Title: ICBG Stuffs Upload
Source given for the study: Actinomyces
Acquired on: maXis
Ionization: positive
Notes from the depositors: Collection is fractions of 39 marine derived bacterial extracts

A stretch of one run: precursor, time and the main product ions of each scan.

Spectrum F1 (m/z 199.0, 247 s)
m/z (Th)	Relative intensity
92.6	23
94.4	34
101.6	24
116.9	25
121.0	46
122.0	28
122.9	49
139.0	58
140.0	22
141.0	45
145.5	26
156.0	24
157.0	83
158.0	25
159.0	100
162.9	28
167.3	25
173.0	24
175.0	44
176.0	24
177.0	90
195.0	23

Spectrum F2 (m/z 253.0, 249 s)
m/z (Th)	Relative intensity
68.5	19
77.6	23
86.2	22
119.2	22
150.9	19
155.0	22
157.1	30
180.9	25
185.9	23
198.9	100
199.9	32
205.1	19
208.4	25
208.9	32
214.4	25
216.9	28
217.0	31
217.9	20
218.9	19
225.1	24
235.0	91
250.9	24

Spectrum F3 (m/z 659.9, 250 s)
m/z (Th)	Relative intensity
102.1	46
112.1	69
116.1	52
143.1	60
143.1	100
155.1	63
171.1	55
173.1	77
183.2	76
257.2	52
337.2	55
364.1	44
364.2	43
394.2	49
401.7	44
403.8	47
406.2	51
475.3	69
517.3	63
537.3	53
576.4	52
581.3	45

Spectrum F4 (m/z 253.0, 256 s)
m/z (Th)	Relative intensity
68.1	29
99.0	26
123.3	27
127.9	28
130.9	30
146.9	27
162.2	32
168.9	36
180.9	71
182.9	35
198.9	54
199.9	30
200.9	27
205.0	32
208.9	52
216.9	36
217.9	27
234.9	100
235.9	28
238.9	27
241.9	36
252.9	28

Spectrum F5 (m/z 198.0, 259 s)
m/z (Th)	Relative intensity
54.5	29
65.1	29
78.0	29
100.2	42
117.0	29
121.0	77
122.9	41
124.0	31
139.0	86
140.9	31
142.0	30
157.0	100
157.4	31
158.0	33
159.0	55
168.9	32
171.0	36
175.0	97
176.0	54
177.0	48
177.0	31
194.9	58

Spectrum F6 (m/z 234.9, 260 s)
m/z (Th)	Relative intensity
134.1	33
139.0	36
142.3	33
146.9	35
147.0	39
159.0	33
168.4	35
168.9	49
171.0	53
177.4	46
180.9	36
192.4	40
196.9	35
198.9	34
199.0	37
208.9	37
216.9	93
217.9	53
218.9	51
230.9	36
233.0	35
235.0	100

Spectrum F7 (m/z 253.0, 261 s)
m/z (Th)	Relative intensity
121.1	31
141.7	24
158.9	24
161.0	24
167.0	29
178.9	26
180.9	36
198.9	75
200.9	25
203.6	23
203.9	30
208.9	41
212.9	30
216.9	38
217.9	27
218.9	23
219.0	27
235.0	100
237.0	26
239.9	30
247.9	26
253.0	37

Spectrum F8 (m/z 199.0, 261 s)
m/z (Th)	Relative intensity
46.0	14
65.2	20
68.3	16
94.5	15
121.0	21
122.9	52
125.1	20
130.4	14
136.5	18
137.6	16
139.0	51
140.7	22
141.0	34
144.9	17
151.0	15
157.0	100
159.0	73
169.1	15
175.0	35
177.0	26
191.9	17
194.9	28

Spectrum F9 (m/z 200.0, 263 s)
m/z (Th)	Relative intensity
57.5	28
116.9	43
117.0	27
123.0	25
123.5	25
123.8	32
134.8	37
139.0	53
140.5	33
141.0	100
142.9	29
145.4	25
150.4	26
150.9	27
157.0	69
157.9	24
159.0	44
162.9	25
175.0	95
176.0	40
182.0	30
186.9	34

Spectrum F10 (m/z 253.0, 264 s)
m/z (Th)	Relative intensity
50.9	18
52.4	24
79.3	25
121.0	22
125.9	21
127.0	19
134.5	19
141.0	23
149.1	22
153.0	19
180.9	26
191.0	21
196.9	28
198.9	100
199.9	21
202.5	22
216.9	36
217.9	25
220.9	22
235.0	83
236.0	21
253.0	21

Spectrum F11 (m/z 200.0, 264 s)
m/z (Th)	Relative intensity
55.3	24
55.6	29
71.6	22
86.5	25
92.7	22
103.3	24
121.0	84
122.9	52
139.0	46
140.0	51
141.0	100
154.1	24
157.0	73
159.0	67
167.0	23
168.9	26
175.0	76
177.0	37
177.0	31
193.0	23
195.0	23
196.9	23

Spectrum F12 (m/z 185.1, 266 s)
m/z (Th)	Relative intensity
60.3	28
88.0	30
89.0	100
98.0	32
107.0	51
116.0	40
125.0	84
128.0	32
134.0	60
134.5	30
139.0	28
143.0	32
144.0	30
146.0	35
147.0	28
153.0	26
157.0	72
157.0	29
175.0	57
176.9	27
177.0	27
180.9	34

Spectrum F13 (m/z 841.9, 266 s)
m/z (Th)	Relative intensity
117.1	29
126.4	32
133.1	27
171.1	26
200.2	26
255.1	28
281.2	35
312.1	30
337.2	43
350.2	27
365.2	43
366.2	33
422.2	100
424.2	28
444.7	26
493.2	26
574.8	58
576.3	27
576.4	29
708.9	26
751.2	26
760.8	34

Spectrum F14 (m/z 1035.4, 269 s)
m/z (Th)	Relative intensity
51.7	15
64.5	13
91.3	13
100.1	30
102.1	82
108.0	13
128.1	13
146.1	31
157.1	13
172.1	100
172.2	26
197.1	14
283.1	16
372.2	14
483.6	15
497.3	16
610.5	13
639.1	14
640.8	13
767.4	14
769.9	16
865.3	14

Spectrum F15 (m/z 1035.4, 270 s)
m/z (Th)	Relative intensity
83.7	16
100.1	26
102.1	28
106.0	14
106.7	15
117.1	13
120.1	16
122.1	15
128.1	13
146.1	55
147.1	14
151.5	14
172.1	100
173.1	42
188.1	18
190.1	29
191.1	15
321.1	14
322.1	13
324.1	18
509.2	16
1035.5	14

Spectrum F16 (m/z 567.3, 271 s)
m/z (Th)	Relative intensity
50.0	29
154.1	33
176.1	27
233.2	35
251.1	29
268.1	32
272.1	38
283.0	29
299.2	35
304.1	33
305.1	37
309.6	37
310.1	36
316.1	32
413.2	28
429.8	29
431.9	36
452.9	30
474.8	42
485.2	27
526.2	41
567.3	100

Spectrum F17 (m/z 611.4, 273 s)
m/z (Th)	Relative intensity
182.1	24
184.1	40
191.0	30
208.1	37
219.6	50
225.1	29
231.1	38
289.3	30
296.0	30
343.0	24
372.2	25
383.2	29
393.2	27
419.2	31
422.2	29
449.8	30
469.3	30
473.8	34
526.7	30
529.6	25
543.1	32
611.4	100

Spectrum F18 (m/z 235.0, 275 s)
m/z (Th)	Relative intensity
76.8	22
105.1	24
116.2	31
130.8	35
147.1	31
153.7	35
157.1	23
158.0	26
162.7	28
170.9	26
175.9	28
181.0	26
195.0	31
195.9	33
198.9	25
198.9	100
206.0	29
214.9	24
216.9	51
218.9	27
222.9	31
235.0	38

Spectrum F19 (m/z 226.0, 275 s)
m/z (Th)	Relative intensity
62.6	43
111.3	33
120.9	35
121.0	47
134.9	54
137.4	60
139.0	40
147.0	47
148.9	43
148.9	100
154.9	46
157.0	86
160.6	56
162.0	33
164.9	37
167.0	61
174.7	46
175.0	43
185.0	43
195.9	53
203.0	54
221.1	35

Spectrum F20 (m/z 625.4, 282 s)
m/z (Th)	Relative intensity
94.9	27
149.0	28
158.1	100
288.2	28
318.8	33
338.6	36
353.8	41
414.7	24
422.2	28
450.7	34
453.6	25
453.7	25
455.2	33
502.7	30
506.2	33
508.2	26
511.4	27
584.1	28
594.0	39
602.2	24
625.3	24
625.4	53

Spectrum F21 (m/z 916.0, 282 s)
m/z (Th)	Relative intensity
52.0	99
55.6	54
173.1	71
189.1	59
201.1	72
229.1	56
250.9	62
263.1	60
337.2	100
351.2	63
381.9	57
394.2	68
422.3	60
483.0	54
505.7	56
531.7	57
542.3	62
683.4	82
690.3	54
742.6	81
745.9	59
790.0	65

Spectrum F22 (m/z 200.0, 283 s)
m/z (Th)	Relative intensity
45.2	28
47.4	28
47.5	27
76.9	28
107.0	27
116.9	29
121.0	44
122.9	100
133.9	27
134.9	46
139.0	56
141.0	92
143.9	28
149.5	40
157.0	61
157.0	41
159.0	86
168.0	27
175.0	52
176.9	28
194.9	27
195.0	26

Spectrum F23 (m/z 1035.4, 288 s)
m/z (Th)	Relative intensity
49.0	14
102.1	17
114.1	21
135.5	26
146.1	56
147.1	14
166.1	18
172.1	100
173.1	13
233.2	24
318.1	18
554.8	19
638.7	13
759.6	15
777.6	16
780.6	14
798.7	12
852.6	11
866.3	13
869.4	17
933.5	11
956.5	20

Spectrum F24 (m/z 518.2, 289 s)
m/z (Th)	Relative intensity
53.1	29
54.0	28
68.9	24
83.2	26
99.1	27
100.1	22
101.1	30
102.1	100
138.8	28
146.1	52
155.0	30
190.2	29
229.9	22
252.3	26
294.1	25
356.2	30
409.5	27
414.8	29
435.8	23
440.5	24
457.3	24
492.9	24

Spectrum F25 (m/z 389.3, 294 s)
m/z (Th)	Relative intensity
115.1	29
120.1	21
123.1	23
149.0	21
152.2	24
202.1	28
219.2	24
223.1	29
224.9	29
224.9	25
259.1	21
264.4	24
291.4	32
302.9	28
310.9	23
315.2	21
316.9	31
320.9	26
354.9	21
362.2	25
368.9	24
389.3	100

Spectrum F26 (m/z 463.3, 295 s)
m/z (Th)	Relative intensity
105.3	14
125.1	16
133.1	15
158.1	14
197.0	20
207.0	12
237.4	18
251.9	14
252.1	14
264.8	19
293.1	11
302.9	18
337.2	15
350.9	16
365.9	21
368.9	16
382.8	10
408.9	13
424.8	13
443.3	16
449.1	20
463.3	100

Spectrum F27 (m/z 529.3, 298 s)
m/z (Th)	Relative intensity
79.2	27
90.0	28
113.1	28
133.1	38
146.1	41
172.1	43
177.1	35
218.1	41
257.1	29
318.9	37
324.1	26
371.8	31
374.8	27
377.4	38
400.8	38
432.2	30
467.2	33
483.2	35
506.8	28
507.3	29
523.7	31
529.3	100

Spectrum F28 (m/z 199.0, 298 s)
m/z (Th)	Relative intensity
69.4	19
89.2	23
99.9	20
110.0	20
112.4	23
121.0	26
122.0	20
122.9	40
134.9	20
139.0	42
139.9	26
151.0	19
157.0	100
160.0	21
160.0	19
162.8	20
167.0	23
175.0	59
175.0	21
176.0	20
177.0	24
189.0	18

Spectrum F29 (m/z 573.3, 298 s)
m/z (Th)	Relative intensity
146.1	29
166.9	38
245.2	30
254.2	33
263.1	29
295.1	34
330.8	33
350.1	35
380.1	35
416.8	33
423.8	38
428.8	40
442.3	33
449.8	33
458.2	31
480.8	29
482.8	31
510.7	31
570.8	46
573.3	100
573.4	40
573.7	32

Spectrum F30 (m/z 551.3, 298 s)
m/z (Th)	Relative intensity
70.0	26
102.1	27
145.4	18
166.1	17
185.0	16
244.1	19
249.9	17
264.9	18
314.3	17
324.3	15
324.9	17
347.1	21
374.0	21
397.1	20
453.8	17
457.8	18
464.2	17
483.8	18
548.3	17
549.3	24
551.3	35
551.3	100

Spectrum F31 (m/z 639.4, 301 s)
m/z (Th)	Relative intensity
79.0	21
117.2	36
206.7	24
224.2	22
287.2	34
311.2	21
368.9	16
410.8	18
429.9	19
432.8	25
450.8	18
483.3	20
488.8	23
504.0	25
521.7	21
533.1	22
551.8	18
563.0	24
582.2	18
620.7	20
639.3	22
639.4	100

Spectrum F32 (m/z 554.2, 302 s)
m/z (Th)	Relative intensity
230.5	3
248.0	3
252.3	3
260.1	3
277.1	3
277.9	3
325.1	3
337.3	4
359.9	3
454.6	3
500.2	27
501.2	12
516.2	4
518.2	23
519.2	10
520.2	3
536.2	38
537.2	12
538.2	7
552.2	3
554.2	100
554.3	7

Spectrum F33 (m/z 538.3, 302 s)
m/z (Th)	Relative intensity
148.0	100
149.0	9
150.0	9
185.1	6
283.2	9
295.2	7
337.3	12
359.2	7
360.2	7
395.3	25
396.3	13
411.3	7
413.3	28
414.3	11
484.2	34
485.2	22
501.2	7
502.3	20
503.3	8
504.3	7
536.2	10
536.3	7

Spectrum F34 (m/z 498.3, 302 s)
m/z (Th)	Relative intensity
76.5	50
95.0	50
95.1	48
108.0	53
126.0	58
145.1	100
158.1	56
185.1	49
209.1	68
213.2	80
222.1	51
227.1	73
228.1	65
229.2	50
243.2	47
303.6	48
337.3	53
338.3	63
366.2	47
404.8	54
414.6	48
462.3	88

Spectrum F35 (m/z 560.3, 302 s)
m/z (Th)	Relative intensity
145.9	3
264.5	3
270.1	3
337.3	4
362.1	3
432.7	3
459.5	3
481.2	3
518.2	4
522.2	7
525.6	3
536.2	6
540.3	4
542.3	5
543.3	4
554.2	4
556.2	5
557.3	4
558.2	5
558.3	4
558.3	4
560.3	100

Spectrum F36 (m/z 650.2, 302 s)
m/z (Th)	Relative intensity
296.3	5
373.4	5
500.2	6
518.2	6
519.2	5
536.2	25
537.3	5
554.2	100
554.5	8
555.2	46
555.9	6
556.2	17
556.3	5
557.2	9
558.3	6
560.3	9
566.2	5
572.3	10
573.3	7
574.8	5
606.2	5
647.3	5

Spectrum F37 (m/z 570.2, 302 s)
m/z (Th)	Relative intensity
171.1	35
206.0	34
253.2	46
369.1	27
385.1	30
449.5	27
474.8	27
498.2	42
500.2	29
501.2	26
505.2	28
514.2	40
516.2	100
517.2	37
522.2	33
527.7	30
536.2	43
536.2	26
550.2	27
553.2	38
554.2	65
570.2	32

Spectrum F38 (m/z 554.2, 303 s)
m/z (Th)	Relative intensity
148.0	3
248.0	2
363.2	4
411.2	2
446.2	2
500.2	24
501.2	9
502.2	5
502.2	3
503.2	2
504.2	2
518.2	25
519.2	11
520.2	3
522.2	2
536.2	31
537.2	12
538.2	3
539.2	2
540.2	2
554.2	100
554.4	3

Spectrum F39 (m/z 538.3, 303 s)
m/z (Th)	Relative intensity
145.1	11
148.0	100
150.0	8
319.3	12
337.3	15
338.3	8
359.2	25
395.3	35
396.3	12
413.3	50
414.3	12
466.2	8
484.3	66
485.2	22
486.2	14
500.2	13
501.2	9
502.3	27
503.3	10
518.2	14
520.3	16
538.3	9

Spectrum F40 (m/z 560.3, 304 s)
m/z (Th)	Relative intensity
209.1	3
319.2	3
337.3	4
364.1	3
411.3	3
412.3	3
419.2	3
500.2	3
506.2	5
516.2	3
518.2	3
524.2	3
536.2	3
539.2	3
542.3	3
554.2	10
555.2	3
558.2	5
558.3	8
560.2	3
560.3	100
560.4	4

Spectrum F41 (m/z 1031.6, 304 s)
m/z (Th)	Relative intensity
50.5	11
185.1	11
208.1	12
229.2	11
319.2	22
320.2	11
337.3	49
338.3	12
462.3	100
463.3	43
464.1	11
480.3	86
481.3	29
481.3	12
498.3	31
501.3	11
517.3	11
560.2	14
779.4	12
861.4	12
889.8	12
1002.0	11

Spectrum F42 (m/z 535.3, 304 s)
m/z (Th)	Relative intensity
121.1	8
126.0	8
145.1	9
148.0	100
149.0	8
157.1	12
229.2	11
263.2	9
337.3	30
338.3	9
359.2	13
395.3	39
396.3	12
413.3	41
414.3	8
468.2	7
484.2	40
485.2	15
500.2	10
502.3	41
502.4	8
521.3	10

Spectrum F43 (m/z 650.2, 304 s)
m/z (Th)	Relative intensity
117.1	7
198.9	7
209.1	7
320.1	9
444.8	7
455.0	10
484.2	7
518.2	17
519.2	12
528.2	8
536.2	40
537.2	16
554.2	100
555.2	36
556.2	12
558.3	8
562.3	10
563.7	7
572.3	7
573.3	8
585.2	7
606.7	7

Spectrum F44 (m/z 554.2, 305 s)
m/z (Th)	Relative intensity
64.9	5
96.1	5
171.1	5
184.6	5
240.1	5
249.0	6
275.4	5
284.0	5
311.0	6
322.5	6
347.3	5
420.8	5
500.2	26
501.2	14
518.2	32
519.2	11
521.2	5
536.2	28
536.4	5
537.2	13
538.2	7
554.2	100

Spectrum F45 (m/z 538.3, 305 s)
m/z (Th)	Relative intensity
64.2	12
148.0	100
150.0	12
237.2	12
295.2	20
328.2	12
337.3	13
345.6	12
359.2	17
395.3	59
396.3	21
413.3	43
414.3	13
484.3	64
485.2	34
486.2	14
502.2	15
502.3	17
503.3	14
520.3	17
522.3	14
536.3	43

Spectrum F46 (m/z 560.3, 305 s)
m/z (Th)	Relative intensity
102.1	7
175.0	7
218.1	7
224.0	7
288.0	7
340.6	8
354.3	7
376.1	7
378.9	9
425.6	9
431.8	8
440.1	9
503.2	9
504.3	7
539.2	7
554.3	7
556.1	7
556.3	7
557.3	7
558.3	12
560.3	100
560.3	11

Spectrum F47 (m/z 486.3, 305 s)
m/z (Th)	Relative intensity
140.0	34
142.0	28
207.1	27
235.7	25
274.1	24
309.4	26
314.9	26
350.5	33
350.9	28
365.9	32
370.9	37
371.6	30
373.0	26
392.8	27
410.1	32
411.3	53
414.8	26
429.3	30
437.2	26
468.3	28
486.3	100
486.3	38

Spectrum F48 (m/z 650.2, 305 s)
m/z (Th)	Relative intensity
151.1	25
326.5	26
340.9	23
373.4	23
423.3	24
428.8	28
457.8	28
463.5	26
498.5	27
517.8	23
533.9	31
536.2	24
538.9	25
554.2	100
554.3	22
555.3	55
572.2	27
613.3	29
615.7	32
646.9	26
647.4	27
647.9	26

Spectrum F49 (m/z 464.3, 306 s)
m/z (Th)	Relative intensity
57.3	42
133.0	43
159.1	41
186.1	47
209.1	43
229.1	41
230.2	44
235.1	74
243.1	42
244.2	47
253.2	100
267.2	41
291.6	57
334.4	50
335.2	77
344.8	44
359.9	42
360.8	42
387.9	45
390.6	52
411.4	46
418.8	53

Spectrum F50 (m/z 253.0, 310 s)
m/z (Th)	Relative intensity
98.0	21
117.9	22
133.7	26
153.1	26
156.6	28
157.0	24
176.9	29
180.9	34
184.9	23
196.9	21
198.9	26
199.0	26
200.0	23
208.9	28
210.4	35
216.9	42
217.0	24
218.9	27
228.9	27
235.0	100
235.9	30
238.4	26

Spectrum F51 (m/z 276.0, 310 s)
m/z (Th)	Relative intensity
116.9	37
149.9	25
152.1	29
153.0	29
153.0	30
156.1	32
157.0	30
158.9	28
168.9	27
169.1	38
183.9	26
185.9	30
192.9	30
199.0	25
199.9	28
205.5	35
218.9	26
224.1	37
235.0	100
236.0	32
236.9	29
258.9	34

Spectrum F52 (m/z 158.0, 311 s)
m/z (Th)	Relative intensity
98.0	27
107.0	28
107.5	24
110.0	7
112.5	5
113.0	27
115.8	27
116.0	100
116.5	27
116.9	20
117.0	13
118.0	16
120.9	23
121.0	16
125.0	26
125.1	11
134.0	29
134.9	18
143.0	22

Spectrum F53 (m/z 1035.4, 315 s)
m/z (Th)	Relative intensity
50.2	38
55.0	30
88.2	40
102.1	31
121.7	44
143.1	48
146.1	62
155.1	48
172.1	100
173.1	46
190.2	50
281.9	49
509.2	32
511.2	49
670.2	38
742.6	47
818.3	33
818.3	39
820.6	32
863.7	45
874.2	34
882.2	38

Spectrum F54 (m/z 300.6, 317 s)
m/z (Th)	Relative intensity
100.1	39
107.1	43
114.0	56
132.3	44
144.1	52
157.1	38
164.6	40
173.6	39
175.1	40
180.6	40
182.1	37
193.6	66
196.6	38
200.6	39
203.6	40
206.1	42
215.6	40
221.6	75
225.6	37
230.6	59
243.6	100
290.1	42

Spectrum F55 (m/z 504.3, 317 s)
m/z (Th)	Relative intensity
109.2	12
155.3	11
217.9	11
280.1	11
307.1	11
391.8	13
393.2	15
393.2	11
404.2	11
406.3	11
407.2	12
440.2	13
450.2	43
459.3	22
468.3	11
470.2	11
475.2	12
486.3	49
487.3	32
495.3	11
504.3	100
504.3	18

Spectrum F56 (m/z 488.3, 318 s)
m/z (Th)	Relative intensity
158.1	2
159.1	2
171.1	2
209.1	3
227.1	4
319.2	3
319.3	2
320.2	3
337.3	4
338.3	2
396.3	2
406.2	2
412.3	8
413.3	10
414.3	5
423.2	2
442.3	3
452.3	3
470.3	10
471.3	5
486.3	8
488.3	100

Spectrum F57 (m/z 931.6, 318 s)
m/z (Th)	Relative intensity
62.6	5
158.1	12
209.1	7
211.7	5
213.2	6
226.2	5
227.1	9
227.2	6
238.4	6
295.2	6
319.2	31
337.3	49
338.3	9
412.3	100
413.3	37
414.3	11
430.3	46
431.3	15
432.3	7
448.3	18
466.3	14
467.3	10

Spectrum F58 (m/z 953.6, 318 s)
m/z (Th)	Relative intensity
412.3	4
488.3	100
488.4	10
489.3	22
490.3	15
504.3	5

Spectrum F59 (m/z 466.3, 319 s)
m/z (Th)	Relative intensity
107.1	37
119.1	45
147.1	42
155.1	35
157.1	58
158.1	56
159.1	51
171.1	39
183.1	42
185.1	39
197.1	35
199.1	71
209.1	99
211.1	57
213.2	57
227.1	79
227.2	49
295.2	34
319.2	69
337.3	100
338.3	42
412.3	50

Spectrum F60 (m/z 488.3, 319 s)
m/z (Th)	Relative intensity
91.1	4
135.1	5
166.8	4
173.1	6
185.1	6
204.6	4
228.2	5
253.2	4
313.6	4
380.8	4
399.2	5
413.3	22
428.9	4
431.3	5
450.2	6
453.3	4
466.2	4
470.3	12
471.3	5
471.3	7
472.6	4
488.3	100

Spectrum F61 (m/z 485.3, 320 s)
m/z (Th)	Relative intensity
45.7	24
101.0	22
147.1	23
166.7	24
171.1	21
197.1	21
198.1	21
209.1	32
213.2	25
319.2	31
319.4	22
320.2	24
321.4	24
350.9	32
389.8	26
393.9	24
394.3	23
413.3	100
414.3	26
427.3	21
444.6	21
470.3	68

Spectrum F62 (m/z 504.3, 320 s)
m/z (Th)	Relative intensity
129.0	18
264.4	25
276.9	19
285.9	21
301.1	19
330.4	20
336.3	20
341.0	25
342.9	17
343.8	25
354.2	19
365.0	28
365.8	19
377.7	21
402.5	19
415.3	21
425.4	17
426.9	19
458.3	17
460.3	17
468.2	37
504.3	100

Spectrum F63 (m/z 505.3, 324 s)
m/z (Th)	Relative intensity
183.0	34
218.1	36
238.9	26
254.2	25
280.1	21
289.0	20
328.6	21
339.9	33
341.9	33
343.8	36
360.9	28
372.2	28
376.8	23
378.8	20
381.7	24
416.3	33
416.8	21
417.4	35
426.5	37
444.8	24
503.3	21
505.3	100
